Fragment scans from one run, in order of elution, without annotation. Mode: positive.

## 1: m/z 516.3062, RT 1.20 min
104.1076;2
457.2283;14
457.2439;4
516.3030;100

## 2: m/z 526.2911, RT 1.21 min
385.2711;100
508.2882;13

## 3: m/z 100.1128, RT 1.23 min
53.0436;4
55.0565;91
55.0723;12
83.0868;100
100.1141;81

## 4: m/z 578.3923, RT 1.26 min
104.1075;2
184.0712;13
479.1885;1
502.3307;10
520.3403;100
578.3938;23

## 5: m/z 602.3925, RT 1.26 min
104.1036;4
184.0744;16
483.2445;2
526.3098;3
526.3348;4
526.3440;2
542.3193;6
544.3387;100
585.2619;7
602.3907;28

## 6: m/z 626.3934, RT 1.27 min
104.1059;8
184.0780;5
543.3436;3
566.2900;6
568.3399;100
609.4843;7
626.3924;36

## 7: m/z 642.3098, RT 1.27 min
343.2000;10
526.2538;36
582.2812;100
582.3155;25

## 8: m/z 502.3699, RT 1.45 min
104.1062;2
165.0945;8
291.2302;5
313.2721;28
359.2085;26
361.2806;3
443.2686;100
484.2853;11
485.3432;59

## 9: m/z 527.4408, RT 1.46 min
59.0639;8
184.0737;10
492.2922;3
510.3108;21
527.4366;100

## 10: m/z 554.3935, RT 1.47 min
104.1070;2
124.9999;1
184.0734;16
478.3279;7
496.3409;100
537.4260;2
554.3936;21

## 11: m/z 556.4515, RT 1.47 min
184.0732;10
405.3735;10
467.3804;9
497.3516;8
498.3486;72
503.4151;29
521.4223;100
526.2970;11
539.4310;44
556.4492;49

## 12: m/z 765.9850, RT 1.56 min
104.1092;4
518.3286;100
519.3403;6
765.9904;42

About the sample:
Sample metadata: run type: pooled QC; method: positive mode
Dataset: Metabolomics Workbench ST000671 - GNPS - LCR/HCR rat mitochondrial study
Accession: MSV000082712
